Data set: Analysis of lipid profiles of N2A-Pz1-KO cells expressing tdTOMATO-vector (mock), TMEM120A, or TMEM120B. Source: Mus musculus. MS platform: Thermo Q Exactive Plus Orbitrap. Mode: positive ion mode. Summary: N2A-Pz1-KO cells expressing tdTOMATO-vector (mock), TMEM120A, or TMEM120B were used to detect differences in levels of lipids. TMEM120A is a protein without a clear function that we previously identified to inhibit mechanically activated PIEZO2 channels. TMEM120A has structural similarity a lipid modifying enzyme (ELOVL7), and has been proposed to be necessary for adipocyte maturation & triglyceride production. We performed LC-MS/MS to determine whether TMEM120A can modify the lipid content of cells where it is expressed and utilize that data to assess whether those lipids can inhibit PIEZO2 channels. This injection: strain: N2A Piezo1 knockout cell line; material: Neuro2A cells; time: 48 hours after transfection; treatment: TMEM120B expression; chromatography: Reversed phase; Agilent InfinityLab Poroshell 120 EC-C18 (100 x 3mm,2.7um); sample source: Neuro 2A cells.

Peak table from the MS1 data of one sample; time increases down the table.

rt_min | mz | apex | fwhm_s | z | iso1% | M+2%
14.54 | 890.661 | 1.8e5 | 26 | - | - | -
14.54 | 670.633 | 1.7e5 | 10 | - | - | -
14.54 | 753.707 | 1.6e5 | 9 | - | - | -
14.54 | 716.675 | 1.0e5 | 10 | - | - | -
14.55 | 784.621 | 6.5e5 | 11 | 1 | 54 | -
14.55 | 628.602 | 4.5e5 | 8 | 1 | 43 | -
14.55 | 641.591 | 4.0e5 | 9 | - | - | -
14.55 | 536.511 | 2.1e5 | 12 | - | - | -
14.55 | 832.668 | 1.6e5 | 11 | - | - | -
14.55 | 902.683 | 1.4e5 | 16 | - | - | -
14.55 | 848.614 | 1.3e5 | 15 | - | - | -
14.55 | 932.862 | 1.2e5 | 10 | - | - | -
14.55 | 1186.016 | 1.1e5 | 4 | - | - | -
14.55 | 792.612 | 9.7e4 | 7 | - | - | -
14.56 | 677.568 | 4.2e5 | 9 | - | - | -
14.56 | 360.180 | 1.8e5 | 121 | - | - | -
14.56 | 1071.582 | 1.5e5 | 16 | - | - | -
14.56 | 576.505 | 1.4e5 | 13 | - | - | -
14.56 | 656.562 | 8.0e4 | 7 | - | - | -
14.57 | 668.594 | 1.6e5 | 9 | - | - | -
14.57 | 655.586 | 1.5e5 | 9 | - | - | -
14.57 | 767.723 | 1.3e5 | 13 | - | - | -
14.57 | 888.704 | 1.2e5 | 5 | - | - | -
14.58 | 535.508 | 6.0e5 | 10 | - | - | -
14.58 | 608.597 | 3.6e5 | 9 | - | - | -
14.58 | 627.534 | 2.0e5 | 14 | - | - | -
14.58 | 603.589 | 1.6e5 | 11 | - | - | -
14.58 | 716.602 | 1.3e5 | 5 | - | - | -
14.58 | 733.717 | 1.2e5 | 7 | - | - | -
14.58 | 620.607 | 1.1e5 | 6 | - | - | -
14.58 | 642.592 | 9.8e4 | 7 | - | - | -
14.59 | 571.548 | 8.1e5 | 11 | - | - | -
14.59 | 618.514 | 7.0e5 | 10 | 1 | 26 | -
14.59 | 686.571 | 6.8e5 | 10 | - | - | -
14.59 | 615.564 | 4.4e5 | 8 | - | - | -
14.59 | 798.680 | 2.5e5 | 8 | - | - | -
14.59 | 311.258 | 2.1e5 | 12 | - | - | -
14.59 | 772.273 | 1.3e5 | 12 | - | - | -
14.59 | 682.577 | 9.5e4 | 3 | - | - | -
14.59 | 850.631 | 6.5e5 | 14 | 1 | 66 | -
14.59 | 746.627 | 4.4e5 | 10 | 1 | 52 | -
14.59 | 907.259 | 4.1e5 | 10 | 1 | 69 | 45
14.59 | 634.576 | 4.0e5 | 10 | - | - | -
14.59 | 920.693 | 3.2e5 | 10 | - | - | -
14.59 | 722.665 | 1.4e5 | 11 | - | - | -
14.60 | 827.698 | 3.8e5 | 13 | - | - | -
14.60 | 598.577 | 1.8e5 | 9 | - | - | -
14.60 | 653.655 | 1.6e5 | 9 | - | - | -
14.60 | 660.613 | 1.4e5 | 18 | - | - | -
14.60 | 371.204 | 1.2e5 | 7 | - | - | -
14.60 | 628.537 | 9.1e4 | 3 | - | - | -
14.60 | 434.311 | 9.0e4 | 6 | - | - | -
14.61 | 667.526 | 5.1e5 | 9 | 1 | 49 | -
14.61 | 541.519 | 1.9e5 | 12 | - | - | -
14.61 | 609.601 | 1.7e5 | 9 | - | - | -
14.61 | 559.491 | 1.6e5 | 15 | - | - | -
14.61 | 806.680 | 1.2e5 | 8 | - | - | -
14.62 | 734.606 | 8.0e5 | 10 | 1 | 45 | -
14.62 | 644.560 | 7.4e5 | 10 | 1 | 40 | -
14.62 | 666.603 | 5.6e5 | 9 | - | - | -
14.62 | 906.258 | 4.5e5 | 11 | - | - | -
14.62 | 687.574 | 3.5e5 | 10 | - | - | -
14.62 | 641.579 | 2.7e5 | 10 | - | - | -
14.62 | 762.589 | 2.2e5 | 23 | - | - | -
14.62 | 406.279 | 2.1e5 | 73 | - | - | -
14.62 | 572.551 | 1.4e5 | 10 | - | - | -
14.62 | 709.652 | 1.3e5 | 9 | - | - | -
14.63 | 856.677 | 5.6e5 | 13 | 1 | 62 | 18
14.63 | 834.678 | 2.3e5 | 11 | 1 | 54 | -
14.63 | 379.251 | 2.1e5 | 65 | - | - | -
14.64 | 600.556 | 6.0e5 | 12 | 1 | 54 | -
14.64 | 621.544 | 3.2e5 | 10 | 1 | 63 | -
14.64 | 674.592 | 1.3e5 | 9 | - | - | -
14.64 | 751.583 | 1.3e5 | 8 | - | - | -
14.64 | 671.579 | 1.2e5 | 8 | - | - | -
14.65 | 667.606 | 3.4e5 | 9 | - | - | -
14.65 | 708.649 | 2.6e5 | 11 | - | - | -
14.65 | 722.628 | 2.3e5 | 11 | 1 | 68 | -
14.65 | 879.723 | 2.2e5 | 13 | - | - | -
14.65 | 810.635 | 1.3e5 | 16 | - | - | -
14.65 | 676.586 | 1.2e5 | 10 | - | - | -
14.65 | 561.523 | 1.0e5 | 7 | - | - | -
14.66 | 620.561 | 5.0e5 | 11 | 1 | 49 | -
14.66 | 698.628 | 2.7e5 | 15 | 1 | 60 | -
14.66 | 447.346 | 2.2e5 | 125 | - | - | -
14.66 | 565.518 | 1.3e5 | 8 | - | - | -
14.66 | 861.740 | 9.8e4 | 5 | - | - | -
14.66 | 634.612 | 5.7e5 | 11 | 1 | 48 | -
14.66 | 692.654 | 1.0e5 | 8 | - | - | -
14.67 | 969.593 | 4.4e5 | 10 | 1 | 57 | -
14.67 | 650.571 | 2.7e5 | 14 | 1 | 46 | -
14.67 | 670.576 | 2.3e5 | 11 | - | - | -
14.67 | 567.534 | 1.9e5 | 10 | - | - | -
14.67 | 742.618 | 1.7e5 | 17 | - | - | -
14.67 | 985.588 | 1.6e5 | 9 | - | - | -
14.67 | 831.692 | 1.3e5 | 10 | - | - | -
14.67 | 732.649 | 1.0e5 | 6 | - | - | -
14.67 | 628.577 | 9.6e4 | 4 | - | - | -
14.68 | 552.514 | 6.6e5 | 10 | - | - | -
14.68 | 837.680 | 5.9e5 | 12 | 1 | 53 | -
14.68 | 878.719 | 3.9e5 | 12 | - | - | -
14.68 | 593.597 | 3.6e5 | 11 | 1 | 44 | -
14.68 | 826.631 | 2.9e5 | 19 | 1 | 58 | -
14.68 | 507.533 | 2.0e5 | 8 | - | - | -
14.68 | 582.629 | 1.5e5 | 9 | - | - | -
14.69 | 624.676 | 7.7e5 | 10 | 1 | 42 | -
14.69 | 794.685 | 2.2e5 | 15 | - | - | -
14.69 | 869.600 | 1.0e5 | 6 | - | - | -
14.70 | 852.681 | 4.4e5 | 23 | 1 | 66 | -
14.70 | 893.680 | 3.4e5 | 24 | - | - | -
14.70 | 595.649 | 1.9e5 | 11 | - | - | -
14.70 | 403.232 | 1.1e5 | 6 | - | - | -
14.70 | 731.560 | 9.7e4 | 7 | - | - | -
14.70 | 591.534 | 9.6e4 | 4 | - | - | -
14.70 | 629.605 | 8.9e4 | 3 | - | - | -
14.70 | 1069.587 | 8.5e4 | 3 | - | - | -
14.70 | 948.725 | 8.4e4 | 4 | - | - | -
14.71 | 646.576 | 7.3e5 | 10 | 1 | 46 | -
14.71 | 790.668 | 3.7e5 | 12 | - | - | -
14.72 | 820.669 | 5.1e5 | 11 | - | - | -
14.72 | 506.529 | 4.5e5 | 9 | - | - | -
14.72 | 867.664 | 4.0e5 | 13 | - | - | -
14.72 | 609.665 | 1.7e5 | 9 | - | - | -
14.72 | 787.640 | 6.8e5 | 11 | - | - | -
14.72 | 532.545 | 4.0e5 | 10 | 1 | 50 | -
14.72 | 597.564 | 3.4e5 | 12 | - | - | -
14.72 | 905.739 | 2.0e5 | 14 | 1 | 49 | -
14.72 | 644.595 | 1.8e5 | 11 | 1 | 65 | -
14.72 | 594.509 | 1.6e5 | 9 | - | - | -
14.72 | 554.462 | 1.3e5 | 10 | - | - | -
14.72 | 983.275 | 1.3e5 | 10 | - | - | -
14.73 | 604.602 | 8.0e5 | 11 | 1 | 51 | -
14.73 | 841.714 | 5.3e5 | 14 | 1 | 53 | -
14.73 | 689.590 | 4.3e5 | 10 | - | - | -
14.73 | 723.733 | 1.8e5 | 20 | - | - | -
14.73 | 988.793 | 1.6e5 | 13 | - | - | -
14.73 | 420.318 | 1.5e5 | 104 | - | - | -
14.73 | 315.122 | 1.4e5 | 74 | - | - | -
14.73 | 630.553 | 1.4e5 | 9 | - | - | -
14.73 | 532.480 | 1.2e5 | 6 | - | - | -
14.74 | 892.677 | 5.9e5 | 23 | - | - | -
14.74 | 419.351 | 2.4e5 | 10 | - | - | -
14.74 | 791.671 | 2.0e5 | 10 | - | - | -
14.74 | 758.722 | 1.1e5 | 10 | - | - | -
14.74 | 882.693 | 1.0e5 | 9 | - | - | -
14.75 | 553.459 | 3.4e5 | 10 | - | - | -
14.75 | 657.602 | 2.8e5 | 11 | 1 | 41 | -
14.75 | 399.250 | 1.8e5 | 37 | - | - | -
14.75 | 768.629 | 1.8e5 | 8 | - | - | -
14.75 | 848.689 | 1.7e5 | 11 | - | - | -
14.75 | 876.645 | 1.6e5 | 9 | - | - | -
14.75 | 824.679 | 1.3e5 | 9 | - | - | -
14.75 | 812.652 | 1.1e5 | 4 | - | - | -
14.76 | 475.414 | 7.2e5 | 10 | 1 | 42 | -
14.76 | 866.660 | 6.8e5 | 14 | - | - | -
14.76 | 904.735 | 4.0e5 | 12 | - | - | -
14.76 | 531.477 | 2.5e5 | 10 | - | - | -
14.76 | 980.277 | 2.4e5 | 9 | 1 | 91 | 79
14.76 | 558.545 | 2.2e5 | 15 | - | - | -
14.76 | 520.508 | 1.4e5 | 12 | - | - | -
14.76 | 647.560 | 1.2e5 | 7 | - | - | -
14.76 | 550.628 | 9.9e4 | 5 | - | - | -
14.76 | 434.311 | 8.8e4 | 9 | - | - | -
14.76 | 780.625 | 8.7e4 | 3 | - | - | -
14.77 | 576.534 | 7.6e5 | 11 | 1 | 44 | -
14.77 | 642.603 | 4.0e5 | 4 | - | - | -
14.77 | 618.581 | 1.6e5 | 12 | - | - | -
14.77 | 602.572 | 1.2e5 | 8 | - | - | -
14.78 | 652.586 | 7.5e5 | 11 | - | - | -
14.78 | 713.676 | 3.7e5 | 10 | - | - | -
14.78 | 854.699 | 3.2e5 | 15 | - | - | -
14.78 | 478.461 | 2.1e5 | 13 | - | - | -
14.78 | 744.707 | 1.9e5 | 15 | - | - | -
14.78 | 685.653 | 1.4e5 | 13 | - | - | -
14.78 | 562.519 | 1.2e5 | 9 | - | - | -
14.79 | 666.591 | 5.0e5 | 5 | - | - | -
14.79 | 314.276 | 4.2e5 | 11 | - | - | -
14.79 | 705.599 | 2.9e5 | 10 | - | - | -
14.79 | 918.693 | 2.8e5 | 12 | 1 | 61 | -
14.79 | 715.626 | 1.6e5 | 13 | - | - | -
14.79 | 332.149 | 1.3e5 | 56 | - | - | -
14.79 | 1014.808 | 1.2e5 | 10 | - | - | -
14.79 | 724.736 | 1.0e5 | 10 | - | - | -
14.79 | 755.722 | 5.8e5 | 13 | 1 | 56 | 18
14.79 | 769.738 | 5.5e5 | 13 | 1 | 61 | -
14.79 | 669.542 | 3.0e5 | 9 | 1 | 52 | -
14.79 | 758.650 | 2.7e5 | 11 | - | - | -
14.79 | 671.613 | 2.3e5 | 9 | - | - | -
14.79 | 709.717 | 1.9e5 | 14 | - | - | -
14.79 | 693.686 | 1.4e5 | 8 | - | - | -
14.79 | 681.590 | 1.3e5 | 9 | - | - | -
14.79 | 372.318 | 1.2e5 | 68 | - | - | -
14.79 | 878.698 | 1.1e5 | 12 | - | - | -
14.80 | 828.648 | 7.9e5 | 13 | - | - | -
14.80 | 597.545 | 5.3e5 | 10 | 1 | 41 | -
14.80 | 816.684 | 5.0e5 | 14 | 1 | 51 | -
14.80 | 735.733 | 5.0e5 | 11 | - | - | -
14.80 | 823.676 | 4.6e5 | 13 | - | - | -
14.80 | 749.748 | 4.3e5 | 11 | 1 | 61 | -
14.80 | 622.577 | 4.3e5 | 11 | - | - | -
